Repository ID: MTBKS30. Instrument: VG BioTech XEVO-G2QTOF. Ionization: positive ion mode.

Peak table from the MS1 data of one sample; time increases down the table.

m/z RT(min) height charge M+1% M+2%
762.245 4.82 1.7e2 - - -
566.206 4.83 3.3e2 - - -
184.985 4.86 1.8e2 - - -
169.973 4.86 1.6e2 - - -
467.236 4.86 1.5e2 - - -
566.226 4.87 2.8e2 - - -
519.211 4.87 1.8e2 - - -
449.236 4.87 1.7e2 - - -
651.228 4.88 1.7e2 - - -
186.962 4.88 1.3e2 - - -
834.294 4.88 3.1e2 - - -
778.281 4.89 1.7e2 - - -
630.208 4.89 1.6e2 - - -
818.264 4.89 2.7e2 - - -
186.954 4.89 2.0e2 - - -
195.136 4.89 1.4e2 - - -
527.176 4.89 1.2e2 - - -
163.036 4.90 2.6e2 - - -
611.177 4.90 1.6e2 - - -
155.104 4.90 1.2e2 - - -
527.200 4.90 2.4e2 - - -
509.173 4.90 2.1e2 - - -
483.200 4.90 1.2e2 - - -
629.186 4.90 1.2e2 - - -
484.262 4.90 1.2e2 - - -
153.131 4.91 1.5e2 - - -
190.956 4.91 1.4e2 - - -
89.507 4.91 1.2e2 - - -
650.206 4.91 2.9e2 - - -
112.021 4.91 1.4e2 - - -
689.247 4.91 1.2e2 - - -
609.155 4.91 3.4e2 - - -
199.990 4.92 1.5e2 - - -
90.503 4.92 1.4e2 - - -
163.040 4.92 3.0e2 - - -
483.193 4.92 2.6e2 - - -
428.211 4.92 1.9e2 - - -
549.121 4.92 1.6e2 - - -
457.204 4.93 2.1e2 - - -
169.123 4.93 1.4e2 - - -
182.965 4.93 1.1e2 - - -
439.198 4.93 3.6e2 - - -
509.183 4.93 2.9e2 - - -
182.985 4.93 2.8e2 - - -
457.199 4.93 1.8e2 - - -
209.152 4.93 1.7e2 - - -
618.247 4.93 1.4e2 - - -
102.035 4.93 1.6e2 - - -
199.031 4.93 1.5e2 - - -
139.990 4.94 2.1e2 - - -
154.993 4.94 1.5e2 - - -
102.013 4.94 1.5e2 - - -
111.520 4.94 1.4e2 - - -
819.267 4.94 1.4e2 - - -
163.035 4.94 3.0e2 - - -
609.157 4.94 2.4e2 1 50 -
125.096 4.94 1.7e2 - - -
188.958 4.94 1.3e2 - - -
818.278 4.94 1.2e2 - - -
133.102 4.94 2.3e2 - - -
581.196 4.94 1.8e2 - - -
148.058 4.94 1.1e2 - - -
527.195 4.95 1.7e2 - - -
211.132 4.95 1.4e2 - - -
128.950 4.95 3.2e2 - - -
143.037 4.95 2.6e2 - - -
195.140 4.95 2.0e2 - - -
149.932 4.95 1.6e2 - - -
90.507 4.95 1.2e2 - - -
581.210 4.95 2.7e2 - - -
182.985 4.95 2.1e2 - - -
154.987 4.96 2.2e2 - - -
511.200 4.96 2.2e2 - - -
153.126 4.96 1.8e2 - - -
147.932 4.96 1.8e2 - - -
195.137 4.96 1.7e2 - - -
186.957 4.97 3.2e2 - - -
620.247 4.97 3.0e2 - - -
835.285 4.97 2.5e2 - - -
171.992 4.97 2.2e2 - - -
190.957 4.97 1.4e2 - - -
449.100 4.97 1.9e2 - - -
195.992 4.97 1.3e2 - - -
141.958 4.98 1.5e2 - - -
835.304 4.98 1.3e2 - - -
128.952 4.98 2.5e2 - - -
102.010 4.98 1.7e2 - - -
89.505 4.98 1.5e2 - - -
648.233 4.98 1.3e2 - - -
621.253 4.98 1.2e2 - - -
607.142 4.98 1.2e2 - - -
112.017 4.98 3.7e2 - - -
606.274 4.98 1.3e2 - - -
195.141 4.99 1.9e2 - - -
171.990 4.99 2.2e2 - - -
156.967 4.99 1.1e2 - - -
620.265 4.99 2.6e2 - - -
624.293 4.99 2.1e2 - - -
90.505 4.99 1.8e2 - - -
184.985 4.99 1.4e2 - - -
155.106 4.99 1.3e2 - - -
153.129 4.99 2.0e2 - - -
113.017 4.99 1.4e2 - - -
139.987 4.99 1.3e2 - - -
163.038 5.00 2.2e2 - - -
184.982 5.00 1.6e2 - - -
199.987 5.00 1.4e2 - - -
225.144 5.00 1.3e2 - - -
628.190 5.01 2.4e2 - - -
610.166 5.01 1.5e2 - - -
193.119 5.01 1.3e2 - - -
112.013 5.01 1.2e2 - - -
148.060 5.01 1.2e2 - - -
155.103 5.01 1.3e2 - - -
591.158 5.01 1.1e2 - - -
111.521 5.02 1.9e2 - - -
171.144 5.02 1.4e2 - - -
153.011 5.02 1.1e2 - - -
565.173 5.02 2.0e2 - - -
195.136 5.02 1.5e2 - - -
777.249 5.03 1.9e2 - - -
171.987 5.03 1.2e2 - - -
89.508 5.05 1.6e2 - - -
190.961 5.05 1.2e2 - - -
442.737 5.05 1.1e2 - - -
149.929 5.06 1.8e2 - - -
449.115 5.06 1.3e2 - - -
153.129 5.06 1.2e2 - - -
1250.345 5.07 1.6e2 - - -
720.098 5.07 1.3e2 - - -
337.274 5.07 1.2e2 - - -
481.193 5.08 3.6e2 - - -
191.142 5.08 2.9e2 - - -
761.130 5.08 2.7e2 - - -
726.384 5.08 2.6e2 - - -
648.174 5.08 2.1e2 - - -
763.121 5.08 1.6e2 - - -
439.174 5.08 1.6e2 - - -
729.184 5.08 1.3e2 - - -
1250.305 5.10 2.9e2 - - -
1169.374 5.10 2.1e2 - - -
186.952 5.10 1.7e2 - - -
765.146 5.10 1.5e2 - - -
719.113 5.11 1.4e2 - - -
736.166 5.11 1.3e2 - - -
112.018 5.14 2.8e2 - - -
763.144 5.14 2.5e2 - - -
209.151 5.14 1.8e2 - - -
237.127 5.14 1.8e2 - - -
493.189 5.14 1.4e2 - - -
762.128 5.14 1.4e2 - - -
139.110 5.15 1.4e2 - - -
761.145 5.15 1.4e2 - - -
314.141 5.19 2.9e2 - - -
643.195 5.19 2.4e2 1 36 -
664.124 5.19 1.7e2 - - -
147.928 5.19 1.1e2 - - -
463.178 5.20 3.3e2 - - -
819.292 5.20 3.0e2 - - -
643.184 5.20 2.0e2 - - -
550.222 5.20 1.3e2 - - -
663.084 5.20 1.3e2 - - -
492.166 5.22 3.7e2 - - -
439.288 5.22 3.5e2 - - -
765.127 5.22 2.9e2 - - -
670.203 5.23 1.3e2 - - -
128.955 5.23 1.2e2 - - -
495.208 5.24 1.9e2 - - -
1019.363 5.24 1.6e2 - - -
463.175 5.24 1.4e2 - - -
169.086 5.24 1.2e2 - - -
1018.374 5.25 2.8e2 - - -
163.038 5.25 2.3e2 - - -
199.984 5.25 1.1e2 - - -
130.007 5.26 2.5e2 - - -
209.157 5.26 1.4e2 - - -
818.275 5.28 3.0e2 - - -
595.175 5.28 1.3e2 - - -
664.132 5.28 1.1e2 - - -
595.163 5.29 2.2e2 - - -
747.136 5.32 3.4e2 1 52 -
1119.362 5.32 2.1e2 - - -
529.224 5.32 2.0e2 - - -
647.120 5.32 1.6e2 - - -
513.187 5.32 1.4e2 - - -
449.196 5.32 1.2e2 - - -
549.162 5.32 1.1e2 - - -
573.135 5.34 2.4e2 - - -
211.131 5.34 1.7e2 - - -
749.113 5.34 1.2e2 - - -
193.121 5.34 1.1e2 - - -
143.041 5.34 1.1e2 - - -
650.205 5.35 2.4e2 - - -
631.269 5.35 2.1e2 - - -
454.261 5.35 1.3e2 - - -
554.237 5.37 2.4e2 - - -
169.980 5.37 2.1e2 - - -
188.954 5.37 1.3e2 - - -
706.111 5.37 1.1e2 - - -
725.384 5.38 1.5e2 - - -
